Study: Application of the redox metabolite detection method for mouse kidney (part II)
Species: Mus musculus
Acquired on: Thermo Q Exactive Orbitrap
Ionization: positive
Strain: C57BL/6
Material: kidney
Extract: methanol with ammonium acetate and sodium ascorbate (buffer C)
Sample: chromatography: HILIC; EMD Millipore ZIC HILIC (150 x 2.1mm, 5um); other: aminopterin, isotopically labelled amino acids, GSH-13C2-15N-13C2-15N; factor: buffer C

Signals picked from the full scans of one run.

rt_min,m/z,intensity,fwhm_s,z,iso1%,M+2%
11.61,364.098,7.0e5,20,1,18,-
11.61,290.146,6.2e5,17,-,-,-
11.61,386.080,1.5e5,15,-,-,-
11.61,365.160,1.4e5,13,-,-,-
11.61,104.079,9.0e4,9,-,-,-
11.61,333.140,7.5e4,20,-,-,-
11.61,575.132,7.2e4,11,-,-,-
11.61,98.984,7.1e4,39,-,-,-
11.65,132.077,1.0e6,9,-,-,-
11.65,265.111,7.0e5,39,-,-,-
11.65,118.086,6.5e5,9,-,-,-
11.65,137.046,3.7e5,13,-,-,-
11.65,349.054,1.6e5,9,-,-,-
11.65,124.087,1.4e5,219,-,-,-
11.65,164.008,1.0e5,61,-,-,-
11.65,311.164,9.1e4,153,-,-,-
11.65,147.113,8.5e4,24,-,-,-
11.65,206.066,8.1e4,9,-,-,-
11.65,122.071,7.8e4,41,-,-,-
11.65,204.087,7.6e4,37,-,-,-
11.65,143.081,7.4e4,33,-,-,-
11.69,247.140,3.0e5,15,-,-,-
11.69,195.025,2.1e5,15,-,-,-
11.69,156.948,1.3e5,15,-,-,-
11.69,232.081,9.3e4,13,-,-,-
11.69,134.967,8.5e4,11,-,-,-
11.69,168.990,7.7e4,15,-,-,-
11.72,304.161,5.8e5,17,-,-,-
11.72,486.202,2.5e5,15,1,22,-
11.72,132.102,2.3e5,30,-,-,-
11.72,176.147,1.9e5,17,-,-,-
11.72,276.155,1.8e5,13,-,-,-
11.72,208.045,1.5e5,65,-,-,-
11.72,269.098,1.5e5,33,-,-,-
11.72,190.035,1.4e5,59,-,-,-
11.72,221.149,9.5e4,11,-,-,-
11.72,266.115,9.2e4,37,-,-,-
11.72,360.150,7.9e4,15,-,-,-
11.76,322.077,5.7e5,15,1,13,-
11.76,366.067,3.4e5,20,1,15,-
